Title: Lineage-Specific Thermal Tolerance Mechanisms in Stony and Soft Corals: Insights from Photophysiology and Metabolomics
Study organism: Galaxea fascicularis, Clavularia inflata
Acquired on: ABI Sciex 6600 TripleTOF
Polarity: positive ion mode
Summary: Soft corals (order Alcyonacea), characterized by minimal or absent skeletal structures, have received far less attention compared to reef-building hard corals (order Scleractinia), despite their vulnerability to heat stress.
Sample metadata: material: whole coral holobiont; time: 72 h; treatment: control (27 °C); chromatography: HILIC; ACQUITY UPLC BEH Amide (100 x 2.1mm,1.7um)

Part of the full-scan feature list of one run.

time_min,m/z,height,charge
2.48,756.613,1.5e7,1
2.48,806.629,6.7e6,1
2.48,472.192,4.6e6,-
2.48,750.538,4.3e6,-
2.48,808.639,3.4e6,-
2.48,128.143,2.8e6,-
2.48,136.062,2.6e6,-
2.48,864.572,2.2e6,-
2.48,81.402,2.1e6,-
2.48,805.619,1.9e6,-
2.48,992.594,1.7e6,-
2.48,341.134,1.2e6,-
2.49,780.614,1.1e7,1
2.49,448.342,1.1e7,1
2.49,778.595,1.0e7,1
2.49,955.538,7.0e6,-
2.49,356.144,5.7e6,-
2.49,952.595,5.1e6,-
2.49,770.632,3.5e6,-
2.49,892.630,3.0e6,1
2.49,223.108,2.7e6,-
2.49,680.547,2.0e6,-
2.49,798.528,1.9e6,-
2.49,591.441,1.7e6,-
2.49,954.611,1.6e6,-
2.49,512.188,1.6e6,-
2.50,729.585,1.1e7,-
2.50,754.597,9.3e6,1
2.50,774.565,8.2e6,1
2.50,543.340,5.3e6,-
2.50,78.287,4.6e6,-
2.50,868.678,4.4e6,1
2.50,860.600,4.1e6,1
2.50,446.326,3.5e6,-
2.50,76.953,2.9e6,-
2.50,252.109,2.9e6,-
2.50,954.526,2.6e6,-
2.50,81.178,2.1e6,-
2.50,78.399,2.0e6,-
2.50,92.068,1.9e6,-
2.50,363.216,1.5e6,-
2.50,279.243,1.3e6,-
2.50,876.691,1.2e6,-
2.51,268.300,1.0e7,-
2.51,127.087,9.1e6,-
2.51,108.056,6.0e6,-
2.51,72.730,5.1e6,-
2.51,850.594,3.5e6,-
2.51,74.398,3.4e6,-
2.51,666.534,2.8e6,-
2.51,416.203,2.7e6,-
2.51,790.618,2.7e6,-
2.51,78.063,2.6e6,-
2.51,389.192,2.1e6,-
2.51,79.621,2.1e6,-
2.51,750.659,1.9e6,-
2.51,176.118,1.5e6,-
2.51,78.175,1.5e6,-
2.52,720.613,1.5e7,1
2.52,513.330,1.1e7,-
2.52,742.598,1.0e7,1
2.52,724.644,1.0e7,1
2.52,750.568,8.0e6,1
2.52,814.591,8.0e6,1
2.52,840.648,6.9e6,-
2.52,740.582,5.8e6,1
2.52,75.620,4.9e6,-
2.52,784.546,4.0e6,-
2.52,75.396,3.8e6,-
2.52,77.178,3.3e6,-
2.52,762.586,3.1e6,1
2.52,77.289,1.6e6,-
2.52,749.648,1.3e6,-
2.52,185.082,1.3e6,-
2.52,804.331,1.1e6,-
2.53,230.248,1.1e7,-
2.53,746.592,9.5e6,-
2.53,736.644,8.2e6,1
2.53,75.844,6.5e6,-
2.53,302.305,5.5e6,-
2.53,380.279,4.0e6,-
2.53,738.568,3.3e6,-
2.53,722.536,2.7e6,-
2.53,78.959,2.0e6,-
2.53,78.511,1.7e6,-
2.53,241.195,1.6e6,-
2.53,75.173,1.5e6,-
2.55,71.172,8.2e6,-
2.55,74.063,7.4e6,-
2.55,75.956,5.9e6,-
2.55,75.397,5.9e6,-
2.55,77.402,5.2e6,-
2.55,73.839,3.2e6,-
2.55,613.482,2.7e6,-
2.55,370.161,2.6e6,-
2.55,75.732,2.5e6,-
2.55,75.508,2.4e6,-
2.55,773.612,2.0e6,-
2.55,78.735,1.6e6,-
2.55,402.187,1.6e6,-
2.55,73.951,1.4e6,-
2.55,966.577,1.2e6,-
2.56,499.314,8.1e6,-
2.56,774.623,7.2e6,1
2.56,142.097,6.7e6,-
2.56,72.506,6.3e6,-
2.56,70.948,5.2e6,-
2.56,724.550,4.6e6,1
2.56,115.123,4.0e6,-
2.56,71.284,3.9e6,-
2.56,74.175,3.3e6,-
2.56,77.513,2.7e6,-
2.57,75.844,1.5e7,-
2.57,712.550,1.4e7,1
2.57,206.046,1.1e7,-
2.57,183.061,7.5e6,-
2.57,74.399,7.0e6,-
2.57,72.282,4.3e6,-
2.57,788.639,2.6e6,1
2.57,102.128,2.4e6,-
2.57,646.505,2.2e6,-
2.57,676.492,1.5e6,-
2.58,686.536,8.6e6,1
2.58,660.521,5.2e6,-
2.58,222.020,2.5e6,-
2.58,693.550,2.1e6,-
2.58,617.476,2.0e6,-
2.58,504.405,1.9e6,-
2.58,72.393,1.7e6,-
2.58,74.510,1.5e6,-
2.59,181.028,1.3e7,-
2.59,72.841,1.2e7,-
2.59,124.024,9.0e6,1
2.59,299.163,7.7e6,-
2.59,672.519,7.2e6,1
2.59,634.504,5.7e6,1
2.59,684.521,5.3e6,1
2.59,790.655,4.6e6,1
2.59,235.092,4.5e6,-
2.59,696.520,4.2e6,-
2.59,768.634,4.0e6,1
2.59,401.102,3.5e6,-
2.59,802.654,3.0e6,1
2.59,596.159,2.8e6,-
2.59,287.163,2.8e6,-
2.59,201.087,2.4e6,-
2.59,72.953,2.3e6,-
2.59,76.506,1.7e6,-
2.59,199.098,1.5e6,-
2.59,144.982,1.3e6,-
2.60,218.046,1.6e7,-
2.60,72.506,9.0e6,-
2.60,71.284,7.8e6,-
2.60,311.163,7.5e6,-
2.60,688.493,6.2e6,-
2.60,98.975,5.2e6,-
2.60,158.012,4.9e6,-
2.60,98.096,4.6e6,-
2.60,804.670,3.7e6,1
2.60,160.045,3.5e6,-
2.60,234.019,2.9e6,-
2.60,620.488,2.9e6,-
2.60,413.102,2.9e6,-
2.60,804.254,2.8e6,1
2.60,792.577,2.2e6,-
2.60,761.611,2.0e6,-
2.60,792.253,2.0e6,1
2.60,70.724,1.7e6,-
2.61,610.504,1.4e7,1
2.61,142.035,1.3e7,1
2.61,661.483,4.7e6,-
2.61,739.627,3.2e6,-
2.61,385.273,2.6e6,-
2.61,748.571,2.0e6,-
2.61,846.612,1.7e6,-
2.61,550.180,1.4e6,-
2.62,70.949,9.4e6,-
2.62,71.060,3.7e6,-
2.62,356.145,3.4e6,-
2.62,662.487,3.3e6,1
2.62,740.602,3.2e6,1
2.62,661.523,2.1e6,-
2.62,378.129,2.1e6,-
2.62,154.061,1.8e6,-
2.62,159.067,1.3e6,-
2.62,202.109,1.2e6,-
2.63,265.164,1.1e7,-
2.63,844.605,1.0e7,-
2.63,177.112,1.0e7,-
2.63,364.269,7.4e6,-
2.63,458.176,6.1e6,-
2.63,89.060,4.4e6,-
2.63,133.086,4.2e6,-
2.63,1002.613,3.8e6,1
2.63,662.418,3.3e6,-
2.63,830.589,2.9e6,-
2.63,647.467,2.0e6,-
2.63,800.641,1.9e6,-
2.63,596.488,1.7e6,-
2.64,762.624,1.0e7,1
